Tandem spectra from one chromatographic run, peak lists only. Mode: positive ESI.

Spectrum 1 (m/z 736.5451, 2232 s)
peak 74.0956 26, peak 495.2527 10, peak 663.4644 100, peak 736.5467 18

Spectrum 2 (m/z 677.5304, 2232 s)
peak 659.5828 8, peak 677.5379 100

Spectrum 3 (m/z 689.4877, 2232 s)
peak 434.0845 10, peak 689.4930 100

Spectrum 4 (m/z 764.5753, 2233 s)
peak 101.0692 7, peak 101.0764 5, peak 102.1290 81, peak 439.2000 17, peak 495.2672 6, peak 551.3395 16, peak 563.3937 6, peak 607.3751 27, peak 663.4175 21, peak 663.4703 7, peak 672.5360 14, peak 718.8235 7, peak 764.5643 100

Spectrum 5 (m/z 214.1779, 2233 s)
peak 81.0726 7, peak 143.0585 4, peak 152.0627 4, peak 152.0740 9, peak 171.0818 14, peak 185.1081 15, peak 196.0957 26, peak 197.0925 41, peak 198.1000 100, peak 212.0803 16, peak 212.0934 16

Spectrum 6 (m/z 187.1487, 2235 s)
peak 59.9323 94, peak 60.9423 31, peak 86.9383 9, peak 100.9587 100, peak 101.9660 27, peak 116.9463 18, peak 117.9634 7, peak 128.9604 28, peak 143.0736 22, peak 172.0985 4

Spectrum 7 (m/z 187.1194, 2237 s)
peak 59.9313 93, peak 60.9393 31, peak 86.9451 13, peak 100.9557 100, peak 101.9655 12, peak 128.9632 3, peak 143.0686 18

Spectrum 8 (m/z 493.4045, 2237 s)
peak 57.0737 13, peak 327.2494 100, peak 327.2628 13

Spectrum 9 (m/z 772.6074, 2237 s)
peak 73.0476 2, peak 89.0611 3, peak 133.0876 5, peak 177.1129 1, peak 207.0296 11, peak 221.0808 4, peak 221.0943 9, peak 281.0435 1, peak 281.0540 6, peak 295.1102 16, peak 369.1266 12, peak 381.8264 1, peak 755.5494 2, peak 755.5986 3, peak 755.6181 3, peak 772.6129 100

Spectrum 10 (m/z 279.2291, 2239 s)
peak 51.0245 1, peak 57.0720 2, peak 65.0399 6, peak 77.0405 6, peak 93.0337 9, peak 95.0040 1, peak 121.0285 14, peak 128.0595 2, peak 129.0676 1, peak 149.0224 100, peak 152.0623 2, peak 154.0737 2, peak 170.0263 1, peak 171.0341 6, peak 173.0487 8, peak 183.0398 3, peak 201.0448 48

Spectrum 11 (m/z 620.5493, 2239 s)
peak 282.2737 3, peak 575.5323 6, peak 620.5570 100

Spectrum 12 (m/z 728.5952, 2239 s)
peak 85.1049 7, peak 89.0623 23, peak 133.0865 9, peak 177.1130 7, peak 183.2065 3, peak 309.1921 7, peak 459.2874 31, peak 687.4088 23, peak 711.5531 100, peak 711.5833 5, peak 728.6033 45

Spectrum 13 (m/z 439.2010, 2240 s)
peak 132.9821 12, peak 295.9708 22, peak 439.2025 100

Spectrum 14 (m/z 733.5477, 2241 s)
peak 733.3892 2, peak 733.4331 4, peak 733.4902 22, peak 733.5189 11, peak 733.5637 100, peak 733.6003 11

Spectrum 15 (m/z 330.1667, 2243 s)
peak 124.0916 28, peak 165.1129 97, peak 174.9950 100, peak 312.3165 89

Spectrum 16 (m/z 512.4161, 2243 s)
peak 256.2613 100, peak 283.2654 74, peak 327.2007 8

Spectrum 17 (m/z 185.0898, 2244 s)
peak 57.9372 65, peak 58.9455 26, peak 70.0658 3, peak 73.9259 3, peak 84.9496 5, peak 98.9616 100, peak 99.9691 19, peak 114.9568 16, peak 115.0520 3, peak 115.9600 5, peak 115.9680 4, peak 126.9670 16, peak 127.9735 3, peak 143.9601 5, peak 144.0790 3, peak 166.0587 4, peak 169.0786 6, peak 185.0932 5

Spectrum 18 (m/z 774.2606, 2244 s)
peak 147.0631 25, peak 207.0338 50, peak 208.0346 17, peak 209.0284 71, peak 221.0834 100, peak 222.0810 18, peak 281.0464 14, peak 281.0593 73, peak 283.0477 27, peak 295.1118 78, peak 297.1133 14, peak 369.1253 16, peak 370.1461 39, peak 371.1296 39, peak 689.5690 21, peak 774.2670 51

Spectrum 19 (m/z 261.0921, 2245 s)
peak 91.0565 14, peak 107.9701 30, peak 134.9758 100

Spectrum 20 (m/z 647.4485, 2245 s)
peak 391.2096 5, peak 489.3377 2, peak 489.3635 4, peak 647.4500 100

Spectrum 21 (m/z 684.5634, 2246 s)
peak 73.0493 11, peak 147.0666 11, peak 207.0316 14, peak 221.0777 9, peak 221.0909 12, peak 266.9955 15, peak 281.0545 23, peak 295.1070 9, peak 324.9720 6, peak 341.0197 76, peak 355.0703 20, peak 400.9718 15, peak 429.0875 54, peak 537.4926 8, peak 667.5144 34, peak 667.5490 11, peak 682.3937 7, peak 684.5620 100

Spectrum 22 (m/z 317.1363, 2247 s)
peak 80.9449 14, peak 174.0115 31, peak 174.0246 100, peak 231.9667 46, peak 231.9775 23

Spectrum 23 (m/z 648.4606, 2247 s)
peak 442.2954 3, peak 476.3707 3, peak 646.3940 2, peak 648.4648 100

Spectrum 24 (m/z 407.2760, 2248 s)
peak 149.0233 9, peak 361.3325 100

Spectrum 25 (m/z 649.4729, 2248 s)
peak 334.1253 100, peak 503.4184 69

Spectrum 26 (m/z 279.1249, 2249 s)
peak 57.0730 2, peak 65.0413 4, peak 77.0398 3, peak 93.0338 4, peak 121.0285 8, peak 122.9981 1, peak 128.0618 1, peak 129.0690 2, peak 133.0237 1, peak 149.0237 100, peak 152.0596 1, peak 153.0665 1, peak 154.0785 2, peak 170.0295 1, peak 171.0334 3, peak 173.0517 7, peak 183.0369 3, peak 201.0464 49

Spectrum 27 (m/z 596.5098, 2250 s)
peak 71.0876 17, peak 89.0604 22, peak 133.0838 18, peak 265.1728 4, peak 311.2837 9, peak 311.2998 43, peak 312.3182 43, peak 327.1895 44, peak 341.3484 10, peak 579.4899 99, peak 596.5061 100

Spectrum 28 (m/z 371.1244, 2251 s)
peak 73.0484 27, peak 101.0608 9, peak 111.0467 9, peak 129.0565 22, peak 147.0658 13, peak 207.0275 7, peak 222.9360 16, peak 248.9844 4, peak 250.9648 36, peak 250.9792 19, peak 265.0179 18, peak 266.9977 100, peak 281.0515 24, peak 355.0690 67

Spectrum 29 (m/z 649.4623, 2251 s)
peak 481.4277 95, peak 537.2227 100

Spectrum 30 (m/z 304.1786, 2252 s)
peak 58.0677 15, peak 65.0407 14, peak 69.0351 7, peak 91.0557 100, peak 113.0650 12, peak 212.2326 10, peak 212.2394 68

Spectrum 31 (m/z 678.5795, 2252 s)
peak 678.4147 5, peak 678.4670 14, peak 678.5042 9, peak 678.5895 100, peak 678.6271 11

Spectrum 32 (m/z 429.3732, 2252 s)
peak 83.0856 4, peak 135.1168 16, peak 174.0152 24, peak 215.1404 27, peak 247.2508 21, peak 338.3469 100, peak 429.3694 75

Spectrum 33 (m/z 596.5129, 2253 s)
peak 55.0576 6, peak 89.0597 19, peak 133.0895 9, peak 149.1184 3, peak 177.1089 10, peak 177.1221 10, peak 283.2663 37, peak 311.2902 77, peak 312.3206 41, peak 341.3522 5, peak 385.3707 10, peak 579.4529 44, peak 579.4658 12, peak 579.4940 77, peak 596.5091 100

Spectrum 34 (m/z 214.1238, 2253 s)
peak 55.0559 14, peak 67.0592 15, peak 70.0661 18, peak 79.0557 16, peak 81.0739 52, peak 85.0264 13, peak 168.0761 53, peak 170.0763 31, peak 177.0536 24, peak 184.0736 56, peak 196.1005 64, peak 197.0895 100, peak 198.0974 95, peak 198.1075 40, peak 211.0838 53, peak 212.0917 27, peak 212.1009 10, peak 214.1259 20

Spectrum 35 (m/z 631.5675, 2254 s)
peak 174.0190 5, peak 631.5656 100

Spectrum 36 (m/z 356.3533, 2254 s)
peak 296.2441 23, peak 338.3369 100

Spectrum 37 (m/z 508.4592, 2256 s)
peak 89.0604 4, peak 239.1534 29, peak 491.4311 100, peak 491.4503 25

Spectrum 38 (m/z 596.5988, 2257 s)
peak 311.3010 47, peak 312.3343 100, peak 579.4677 18

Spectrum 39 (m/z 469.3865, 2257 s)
peak 343.2145 6, peak 409.1711 4, peak 469.3890 100

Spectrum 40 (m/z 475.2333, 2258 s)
peak 85.1014 1, peak 149.0283 11, peak 294.0975 2, peak 327.1175 5, peak 340.1272 5, peak 340.1519 4, peak 341.1261 4, peak 341.1508 8, peak 342.1473 3, peak 355.1235 1, peak 355.1472 32, peak 457.2469 5, peak 460.1818 5, peak 475.2299 100

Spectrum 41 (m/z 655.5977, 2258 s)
peak 72.0859 1, peak 100.0747 9, peak 282.2763 16, peak 283.2493 9, peak 283.2685 11, peak 338.2946 6, peak 338.3142 2, peak 356.3295 6, peak 399.3162 3, peak 399.3569 30, peak 399.3762 19, peak 637.5940 100, peak 637.6304 18, peak 655.6069 29

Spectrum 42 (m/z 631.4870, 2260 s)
peak 319.2207 42, peak 319.2433 21, peak 629.5264 30, peak 631.4844 100

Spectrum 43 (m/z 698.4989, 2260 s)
peak 111.0411 4, peak 119.0853 24, peak 135.0751 11, peak 239.2412 27, peak 367.2928 16, peak 385.2809 35, peak 385.3008 57, peak 425.3338 17, peak 501.3505 20, peak 501.3733 5, peak 519.3511 45, peak 519.3727 39, peak 653.4273 14, peak 653.4459 51, peak 653.4642 18, peak 681.4867 19, peak 698.4933 100

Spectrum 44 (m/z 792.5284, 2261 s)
peak 509.2675 82, peak 510.2769 100

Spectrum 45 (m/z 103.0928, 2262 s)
peak 58.0672 100, peak 59.0696 7, peak 72.0786 9, peak 73.0868 2, peak 74.0967 17, peak 75.1058 2

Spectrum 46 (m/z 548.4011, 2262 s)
peak 193.0110 58, peak 194.0160 28, peak 305.1368 73, peak 306.1441 100, peak 323.1430 4, peak 324.1548 2, peak 548.4082 16

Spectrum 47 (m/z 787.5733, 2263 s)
peak 121.1016 7, peak 238.2388 3, peak 311.2577 79, peak 312.2552 33, peak 339.2745 21, peak 339.2895 24, peak 339.3087 23, peak 340.2921 50, peak 340.3195 6, peak 488.2861 22, peak 575.4780 12, peak 575.5067 29, peak 576.4601 20, peak 576.4944 100, peak 576.5249 41, peak 576.5403 20, peak 594.4929 4, peak 594.5263 12

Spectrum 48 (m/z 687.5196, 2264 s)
peak 221.0851 7, peak 222.0840 9, peak 343.0154 17, peak 355.0761 6, peak 356.0599 11, peak 357.0627 14, peak 431.0863 28, peak 432.0787 3, peak 524.4879 10, peak 677.5660 20, peak 677.6138 16, peak 687.5208 100

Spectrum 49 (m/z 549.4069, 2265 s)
peak 57.0737 3, peak 193.0158 99, peak 194.0157 52, peak 195.0150 25, peak 305.1282 31, peak 305.1418 50, peak 305.1615 37, peak 306.1328 28, peak 306.1485 34, peak 307.1436 100

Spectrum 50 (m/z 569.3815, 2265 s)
peak 284.2842 12, peak 457.2483 22, peak 569.3807 100

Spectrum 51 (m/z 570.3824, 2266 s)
peak 371.2203 11, peak 570.3773 100

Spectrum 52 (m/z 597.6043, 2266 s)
peak 88.0782 4, peak 311.2891 12, peak 312.2927 4, peak 313.3322 16, peak 597.6091 100

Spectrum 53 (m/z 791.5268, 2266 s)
peak 509.2704 3, peak 509.2911 3, peak 537.3065 12, peak 791.5332 100

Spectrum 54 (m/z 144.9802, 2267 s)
peak 51.0287 23, peak 55.0586 9, peak 62.9312 100, peak 65.0423 19, peak 72.0467 21, peak 75.0206 27, peak 77.0395 23, peak 78.0465 18, peak 98.0938 16, peak 102.0457 8, peak 103.9549 16, peak 104.0470 8, peak 115.0526 44, peak 117.0597 20, peak 128.0360 9, peak 129.0536 9, peak 142.0684 19, peak 143.0685 63

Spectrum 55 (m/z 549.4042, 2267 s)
peak 57.0718 8, peak 71.0833 3, peak 72.0905 2, peak 193.0150 50, peak 194.0146 45, peak 195.0174 29, peak 305.1350 48, peak 306.1414 100, peak 307.1441 76, peak 549.4115 9

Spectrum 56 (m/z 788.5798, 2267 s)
peak 311.2614 61, peak 312.2580 30, peak 313.2762 57, peak 339.2732 32, peak 339.2979 16, peak 340.2831 11, peak 340.2998 64, peak 341.2935 64, peak 576.5091 64, peak 577.4943 41, peak 577.5113 100, peak 577.5327 97, peak 595.5414 28, peak 677.5464 45

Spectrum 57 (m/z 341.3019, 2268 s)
peak 91.0550 69, peak 151.0549 8, peak 152.0650 77, peak 152.0732 16, peak 153.0719 8, peak 165.0590 25, peak 165.0740 68, peak 166.0805 17, peak 182.0687 36, peak 227.0883 30, peak 228.0955 45, peak 229.0352 100, peak 247.0547 42

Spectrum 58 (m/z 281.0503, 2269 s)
peak 55.0576 6, peak 149.0242 73, peak 150.0283 100, peak 151.0310 82, peak 201.0393 11, peak 202.0475 58, peak 203.0603 42, peak 248.9872 94

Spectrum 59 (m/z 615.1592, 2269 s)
peak 73.0451 7, peak 209.0331 18, peak 222.0830 19, peak 226.0650 6, peak 249.9936 13, peak 268.9865 28, peak 281.0477 49, peak 282.0525 46, peak 283.0505 100, peak 355.0775 40, peak 356.0614 32, peak 356.0795 40, peak 357.0692 61, peak 357.0850 40, peak 358.0647 96, peak 358.0833 40, peak 359.0750 24, peak 372.1035 16

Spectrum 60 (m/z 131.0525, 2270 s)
peak 50.0193 6, peak 53.0392 8, peak 57.9351 24, peak 60.9378 4, peak 77.0405 100, peak 78.0466 23

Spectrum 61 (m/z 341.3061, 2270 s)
peak 91.0544 5, peak 151.0470 12, peak 152.0619 100, peak 165.0741 28, peak 166.0858 25, peak 167.0895 32, peak 175.0173 20, peak 181.0636 7, peak 227.0888 7, peak 228.1043 22, peak 229.0453 7

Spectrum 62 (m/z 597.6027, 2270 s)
peak 102.0928 11, peak 311.2936 100, peak 312.2989 95, peak 313.3354 72

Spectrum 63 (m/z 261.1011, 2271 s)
peak 128.1088 20, peak 134.9726 45, peak 134.9828 14, peak 173.9885 23, peak 175.9981 100

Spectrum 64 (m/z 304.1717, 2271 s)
peak 58.0692 27, peak 65.0401 4, peak 91.0555 87, peak 113.0594 13, peak 212.2385 100

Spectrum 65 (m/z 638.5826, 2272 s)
peak 133.0579 11, peak 227.1954 15, peak 227.2082 15, peak 282.2798 100, peak 311.2940 53, peak 570.3979 71, peak 593.6024 73, peak 603.5427 73

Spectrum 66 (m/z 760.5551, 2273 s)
peak 81.0714 5, peak 147.0638 13, peak 207.0414 15, peak 225.1367 12, peak 281.0536 43, peak 283.0377 4, peak 283.0531 9, peak 311.2629 35, peak 313.2589 14, peak 313.2813 100, peak 430.0733 11, peak 487.2929 23, peak 503.1039 6, peak 505.1061 63, peak 549.4700 77, peak 549.5026 9, peak 549.5250 12

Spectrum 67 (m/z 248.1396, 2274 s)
peak 70.0650 4, peak 98.0955 36, peak 124.0882 76, peak 125.0892 49, peak 149.0875 6, peak 230.1448 100

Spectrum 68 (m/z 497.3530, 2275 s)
peak 80.9507 66, peak 174.0182 49, peak 184.8844 100, peak 437.2101 77

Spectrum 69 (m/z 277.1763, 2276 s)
peak 65.0450 38, peak 120.0801 26, peak 133.9839 14, peak 149.0182 100, peak 157.0546 29, peak 249.1540 55, peak 277.1784 58

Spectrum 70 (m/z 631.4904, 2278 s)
peak 319.2098 10, peak 631.4976 100

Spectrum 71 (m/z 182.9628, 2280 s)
peak 56.9422 26, peak 62.9625 27, peak 67.9334 14, peak 80.9752 72, peak 97.9667 8, peak 98.9841 51, peak 115.0519 100, peak 128.0513 29, peak 167.0741 33

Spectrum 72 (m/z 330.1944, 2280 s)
peak 98.9820 33, peak 148.0872 54, peak 165.1155 100, peak 330.1918 20

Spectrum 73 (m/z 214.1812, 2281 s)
peak 116.0597 17, peak 141.0525 19, peak 170.0789 5, peak 172.0798 16, peak 197.0897 11, peak 198.1002 100

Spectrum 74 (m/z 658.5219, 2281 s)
peak 459.2694 5, peak 459.2822 16, peak 469.3873 17, peak 641.4822 26, peak 658.5254 100

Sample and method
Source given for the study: vinegar
Mass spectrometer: Agilent 5977B,  TripleTOF5600
This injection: material: commercial vinegar
Data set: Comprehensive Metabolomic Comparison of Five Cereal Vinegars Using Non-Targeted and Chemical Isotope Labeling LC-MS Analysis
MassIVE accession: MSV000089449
